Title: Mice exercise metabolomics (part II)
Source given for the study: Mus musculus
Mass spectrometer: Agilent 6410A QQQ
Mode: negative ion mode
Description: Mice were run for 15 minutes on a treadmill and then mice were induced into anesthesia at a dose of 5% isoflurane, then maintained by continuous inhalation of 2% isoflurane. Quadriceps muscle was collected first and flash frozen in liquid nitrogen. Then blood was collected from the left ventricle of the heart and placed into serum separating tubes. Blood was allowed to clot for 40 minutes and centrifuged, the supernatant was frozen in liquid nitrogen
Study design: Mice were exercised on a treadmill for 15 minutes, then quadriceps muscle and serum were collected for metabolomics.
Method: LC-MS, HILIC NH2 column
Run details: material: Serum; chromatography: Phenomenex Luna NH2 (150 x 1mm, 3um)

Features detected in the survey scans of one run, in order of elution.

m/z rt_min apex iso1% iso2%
407.199 2.84 2.0e3 - -
327.144 2.84 1.9e3 - -
720.507 2.84 1.6e3 - -
768.552 2.85 5.9e3 57 41
767.542 2.85 5.6e3 - -
193.057 2.85 3.2e3 - -
594.964 2.85 2.7e3 - -
834.566 2.85 2.2e3 - -
719.516 2.85 2.1e3 - -
143.068 2.85 2.1e3 - -
389.191 2.85 2.0e3 - -
329.165 2.85 2.0e3 - -
351.114 2.85 1.8e3 - -
762.528 2.87 4.9e3 67 -
259.121 2.87 2.4e3 - -
702.543 2.87 2.3e3 52 -
280.981 2.87 2.0e3 - -
325.183 2.87 1.6e3 - -
806.536 2.89 5.7e3 52 -
780.521 2.89 5.6e3 47 -
804.530 2.89 4.7e3 56 -
741.527 2.89 3.7e3 - -
171.103 2.89 1.8e3 - -
782.534 2.90 5.2e3 44 -
369.123 2.90 3.1e3 - -
544.966 2.90 2.6e3 - -
399.117 2.90 1.9e3 - -
724.378 2.90 1.8e3 - -
759.553 2.90 1.7e3 - -
528.307 2.92 5.5e3 35 -
756.524 2.92 3.5e3 - -
450.297 2.92 2.6e3 - -
715.513 2.92 2.3e3 - -
975.641 2.92 1.9e3 54 -
546.305 2.92 1.7e3 - -
486.302 2.92 1.6e3 - -
888.621 2.94 1.7e3 63 56
494.970 2.95 2.2e3 - -
271.103 2.95 2.1e3 - -
959.612 2.95 2.0e3 66 -
1003.591 2.95 1.8e3 - -
430.974 2.95 1.8e3 - -
395.244 2.95 1.7e3 - -
775.550 2.97 6.1e3 - -
709.375 2.97 5.3e3 46 -
321.211 2.97 4.0e3 - -
303.232 2.97 3.2e3 - -
957.596 2.97 3.1e3 51 -
199.170 2.97 2.7e3 - -
995.610 2.97 2.0e3 63 -
185.154 2.97 1.9e3 - -
981.596 2.97 1.8e3 - -
862.609 2.97 1.7e3 - -
129.092 2.99 4.0e3 - -
351.216 2.99 3.1e3 - -
979.581 2.99 2.9e3 44 -
522.263 2.99 2.6e3 - -
1001.574 2.99 2.5e3 56 -
492.324 2.99 2.5e3 - -
771.523 2.99 2.2e3 71 -
546.281 2.99 1.9e3 - -
307.195 3.00 4.9e3 - -
474.358 3.00 4.8e3 - -
977.566 3.00 3.8e3 61 -
953.566 3.00 3.7e3 53 -
955.578 3.00 3.3e3 61 -
337.206 3.00 3.3e3 - -
196.039 3.00 2.7e3 - -
381.232 3.00 2.4e3 - -
931.580 3.00 1.6e3 - -
425.252 3.00 1.6e3 - -
279.233 3.02 6.8e3 21 -
438.294 3.02 3.4e3 - -
929.565 3.02 2.7e3 48 -
444.972 3.02 2.5e3 - -
380.978 3.02 2.4e3 - -
971.611 3.02 2.3e3 55 -
906.623 3.02 1.6e3 - -
337.204 3.04 3.9e3 - -
745.507 3.04 3.7e3 72 -
412.966 3.04 2.9e3 - -
720.351 3.04 2.4e3 - -
904.616 3.04 1.9e3 - -
762.543 3.04 1.9e3 - -
558.292 3.04 1.6e3 - -
345.158 3.05 2.0e3 - -
245.094 3.05 1.7e3 - -
417.217 3.05 1.6e3 - -
409.405 3.07 2.6e3 - -
446.330 3.07 2.2e3 - -
878.599 3.07 1.9e3 53 -
450.265 3.09 4.5e3 - -
353.201 3.09 3.0e3 - -
215.088 3.09 3.0e3 - -
370.895 3.09 2.9e3 - -
359.162 3.09 2.1e3 - -
273.127 3.09 2.0e3 - -
451.253 3.09 1.9e3 - -
177.043 3.09 1.9e3 - -
523.273 3.09 1.7e3 - -
575.453 3.10 4.6e3 37 -
309.174 3.10 3.5e3 - -
330.980 3.10 2.3e3 - -
309.107 3.10 1.8e3 - -
433.226 3.10 1.8e3 - -
224.919 3.10 1.6e3 - -
383.355 3.12 3.3e3 - -
394.976 3.12 2.3e3 - -
128.037 3.12 2.2e3 - -
353.134 3.12 1.9e3 - -
224.085 3.12 1.9e3 - -
279.164 3.14 4.8e3 - -
85.030 3.14 4.5e3 - -
193.056 3.14 4.3e3 - -
561.438 3.14 3.6e3 - -
637.540 3.14 3.4e3 42 -
253.218 3.14 3.2e3 - -
567.350 3.14 2.1e3 - -
389.186 3.14 2.1e3 - -
349.196 3.14 1.6e3 - -
250.145 3.15 5.5e3 - -
611.522 3.15 4.7e3 46 -
635.525 3.15 3.3e3 49 -
573.436 3.15 2.9e3 34 -
619.439 3.15 2.4e3 - -
571.409 3.15 2.4e3 - -
547.420 3.17 5.7e3 37 -
161.046 3.17 5.1e3 - -
253.085 3.17 4.1e3 - -
617.432 3.17 2.3e3 - -
431.112 3.19 4.0e3 - -
280.983 3.19 3.2e3 - -
382.956 3.19 3.2e3 - -
633.504 3.19 2.5e3 49 -
209.070 3.19 2.4e3 - -
474.274 3.19 2.2e3 - -
738.528 3.19 1.9e3 53 68
559.421 3.19 1.8e3 - -
384.954 3.19 1.8e3 - -
259.118 3.19 1.8e3 - -
569.394 3.19 1.8e3 - -
379.358 3.20 6.8e3 31 -
176.046 3.20 3.9e3 - -
377.342 3.20 3.4e3 29 -
609.507 3.20 3.4e3 - -
389.342 3.20 3.1e3 33 -
351.117 3.20 2.5e3 - -
347.165 3.20 2.4e3 - -
431.223 3.20 2.3e3 - -
737.538 3.20 2.2e3 - -
467.300 3.22 2.5e3 - -
437.260 3.22 1.9e3 - -
359.153 3.22 1.8e3 - -
545.406 3.24 4.6e3 - -
792.511 3.24 3.1e3 - -
436.356 3.24 3.1e3 - -
251.134 3.24 2.9e3 - -
615.420 3.24 2.8e3 - -
533.405 3.24 2.5e3 - -
583.490 3.24 2.2e3 - -
613.416 3.24 2.1e3 - -
433.366 3.25 5.3e3 - -
519.386 3.25 3.8e3 - -
301.118 3.25 3.5e3 - -
431.353 3.25 3.0e3 - -
555.341 3.25 2.9e3 - -
387.325 3.25 2.4e3 - -
95.014 3.25 2.2e3 - -
363.327 3.27 6.8e3 29 -
151.063 3.27 3.0e3 - -
390.267 3.27 2.4e3 - -
417.338 3.27 1.7e3 - -
505.291 3.27 1.7e3 - -
242.072 3.29 2.7e3 - -
321.180 3.29 2.5e3 - -
158.123 3.29 2.2e3 - -
183.015 3.29 1.9e3 - -
351.327 3.30 6.2e3 26 -
230.987 3.30 3.8e3 - -
321.176 3.30 2.5e3 - -
361.309 3.30 1.9e3 - -
426.400 3.30 1.6e3 - -
285.103 3.32 6.1e3 - -
339.114 3.32 3.6e3 - -
141.018 3.32 3.0e3 - -
493.301 3.32 2.9e3 - -
271.098 3.32 2.4e3 - -
419.211 3.32 1.6e3 - -
491.283 3.34 5.7e3 42 -
591.445 3.34 5.5e3 43 -
239.073 3.34 5.5e3 - -
388.252 3.34 5.0e3 - -
325.309 3.34 3.3e3 - -
517.366 3.34 2.7e3 - -
812.522 3.34 2.3e3 49 -
369.302 3.34 2.0e3 - -
279.039 3.34 2.0e3 - -
403.206 3.34 1.9e3 - -
341.113 3.34 1.8e3 - -
410.234 3.34 1.8e3 - -
359.295 3.35 6.0e3 24 -
535.331 3.35 2.0e3 - -
515.342 3.35 1.9e3 - -
482.305 3.35 1.7e3 - -
547.171 3.37 6.1e3 25 -
357.279 3.37 5.4e3 33 -
399.120 3.37 4.2e3 26 -
61.989 3.37 3.8e3 - -
128.071 3.37 3.2e3 - -
553.448 3.37 2.3e3 - -
361.008 3.37 1.9e3 - -
323.296 3.37 1.7e3 - -
386.238 3.39 5.8e3 - -
335.296 3.39 4.5e3 21 -
208.071 3.39 3.8e3 - -
589.424 3.39 2.3e3 - -
546.172 3.39 1.6e3 - -
427.377 3.40 3.3e3 - -
180.991 3.40 3.2e3 - -
513.338 3.40 1.9e3 - -
283.032 3.42 4.6e3 - -
355.270 3.42 4.2e3 - -
362.236 3.42 3.5e3 - -
419.352 3.42 2.5e3 - -
410.165 3.42 2.3e3 - -
177.046 3.42 2.0e3 - -
323.181 3.42 1.7e3 - -
489.340 3.44 6.5e3 34 -
149.098 3.44 6.3e3 - -
215.088 3.44 3.4e3 - -
511.327 3.45 6.5e3 31 -
367.354 3.45 3.8e3 - -
242.081 3.45 2.5e3 - -
241.110 3.45 2.4e3 - -
899.567 3.45 2.2e3 73 -
437.370 3.45 2.2e3 - -
527.421 3.47 2.5e3 - -
425.214 3.47 2.3e3 - -
345.163 3.47 1.9e3 - -
409.226 3.47 1.8e3 - -
273.133 3.47 1.8e3 - -
289.126 3.47 1.8e3 - -
907.533 3.49 5.5e3 57 -
437.055 3.49 5.4e3 25 -
487.321 3.49 4.3e3 - -
407.351 3.49 3.0e3 33 -
413.363 3.49 2.9e3 37 -
359.170 3.49 2.0e3 - -
381.356 3.49 1.7e3 - -
447.334 3.50 4.8e3 - -
185.085 3.50 2.4e3 - -
395.355 3.50 2.4e3 - -
365.339 3.50 2.3e3 - -
331.157 3.50 1.8e3 - -
177.044 3.50 1.6e3 - -
495.326 3.52 3.5e3 - -
431.228 3.52 1.8e3 - -
1073.602 3.52 1.8e3 62 -
397.207 3.54 4.7e3 27 -
365.266 3.54 4.3e3 - -
317.160 3.54 2.4e3 - -
280.988 3.54 2.1e3 - -
449.247 3.54 1.9e3 - -
391.202 3.54 1.9e3 - -
130.993 3.54 1.7e3 - -
171.102 3.54 1.7e3 - -
313.159 3.54 1.7e3 - -
313.238 3.55 4.5e3 - -
387.204 3.55 2.5e3 - -
224.089 3.55 2.1e3 - -
436.340 3.55 1.9e3 - -
242.085 3.55 1.9e3 - -
401.232 3.55 1.9e3 - -
212.090 3.57 3.8e3 - -
495.314 3.57 3.2e3 - -
333.164 3.57 2.1e3 - -
245.014 3.57 2.0e3 - -
869.556 3.57 1.9e3 - -
407.201 3.57 1.6e3 - -
357.190 3.59 1.7e3 - -
871.540 3.60 6.4e3 50 -
439.379 3.60 5.1e3 36 -
113.057 3.60 4.4e3 - -
486.307 3.60 4.1e3 - -
587.498 3.60 3.6e3 - -
293.247 3.60 3.3e3 - -
297.150 3.60 2.0e3 - -
445.316 3.62 5.4e3 - -
325.192 3.62 3.8e3 - -
342.160 3.62 3.1e3 - -
494.320 3.62 2.7e3 - -
563.502 3.62 2.0e3 55 -
356.177 3.62 1.9e3 - -
227.040 3.64 4.8e3 - -
387.197 3.64 3.1e3 - -
217.032 3.64 2.3e3 - -
455.223 3.64 1.9e3 - -
259.243 3.64 1.7e3 - -
434.324 3.65 6.0e3 - -
71.015 3.65 5.6e3 - -
349.232 3.65 2.6e3 - -
538.351 3.65 2.5e3 - -
607.467 3.65 2.2e3 48 -
399.218 3.65 2.2e3 - -
849.550 3.67 3.0e3 59 27
215.090 3.67 2.1e3 - -
523.309 3.67 1.8e3 - -
385.331 3.67 1.8e3 - -
475.293 3.67 1.6e3 - -
133.066 3.69 3.8e3 - -
321.240 3.69 2.3e3 - -
449.297 3.69 2.3e3 40 -
855.503 3.69 2.0e3 54 -
360.105 3.69 1.7e3 - -
847.536 3.70 4.8e3 - -
331.149 3.70 1.9e3 - -
361.235 3.72 5.5e3 29 -
559.470 3.72 4.4e3 39 -
421.060 3.72 2.9e3 - -
443.302 3.72 2.7e3 41 -
143.037 3.74 6.5e3 - -
581.451 3.74 6.4e3 45 -
491.303 3.74 6.4e3 33 -
505.317 3.74 5.9e3 42 -
432.307 3.74 5.1e3 - -
451.290 3.74 5.1e3 31 -
831.504 3.74 3.0e3 44 -
536.335 3.74 2.4e3 - -
242.081 3.74 1.9e3 - -
151.041 3.75 3.3e3 - -
347.209 3.75 2.3e3 - -
821.522 3.75 1.9e3 - -
511.469 3.77 2.7e3 - -
337.232 3.79 6.4e3 - -
467.304 3.79 6.0e3 33 -
533.453 3.79 5.5e3 32 -
408.307 3.79 4.1e3 - -
507.307 3.79 3.5e3 - -
512.331 3.79 2.4e3 - -
107.035 3.79 2.4e3 - -
416.333 3.79 2.0e3 - -
266.886 3.80 3.8e3 - -
264.888 3.80 2.8e3 - -
149.045 3.80 2.7e3 - -
465.287 3.80 2.4e3 - -
447.289 3.80 2.1e3 - -
409.310 3.80 2.0e3 - -
137.059 3.80 1.8e3 - -
265.214 3.82 6.0e3 - -
285.100 3.82 4.1e3 - -
211.999 3.82 3.4e3 - -
873.520 3.82 3.3e3 51 47
877.544 3.82 2.9e3 - -
132.092 3.82 2.6e3 - -
531.435 3.82 2.3e3 - -
781.484 3.82 2.0e3 - -
357.181 3.82 1.6e3 - -
71.014 3.84 5.8e3 - -
389.194 3.84 1.8e3 - -
421.277 3.85 3.8e3 - -
455.372 3.85 3.2e3 - -
335.217 3.85 2.6e3 - -
511.309 3.85 2.4e3 - -
101.025 3.87 6.5e3 - -
310.838 3.87 3.8e3 - -
131.035 3.87 3.4e3 - -
475.284 3.87 2.9e3 - -
271.101 3.87 1.6e3 - -
579.389 3.89 6.1e3 35 -
397.003 3.89 3.8e3 - -
450.090 3.89 2.0e3 - -
172.959 3.90 3.8e3 - -
342.159 3.90 3.7e3 - -
395.292 3.90 2.2e3 - -
491.293 3.90 1.8e3 - -
363.242 3.92 2.3e3 - -
380.269 3.92 2.1e3 - -
523.288 3.92 1.9e3 - -
328.120 3.92 1.8e3 - -
342.264 3.92 1.8e3 - -
408.275 3.94 4.4e3 - -
453.276 3.94 2.1e3 - -
443.218 3.94 1.7e3 - -
439.267 3.94 1.7e3 - -
345.242 3.95 3.9e3 26 -
195.139 3.95 3.5e3 - -
247.171 3.95 3.2e3 - -
484.298 3.95 2.1e3 - -
356.177 3.95 2.1e3 - -
509.292 3.97 6.5e3 33 -
287.025 3.97 4.1e3 - -
224.090 3.97 3.0e3 - -
473.279 3.97 2.4e3 46 -
241.112 3.97 2.2e3 - -
493.303 3.97 2.1e3 - -
223.010 3.97 2.0e3 - -
505.303 3.97 1.8e3 - -
453.357 3.97 1.8e3 - -
419.225 3.97 1.7e3 - -
259.121 3.97 1.6e3 - -
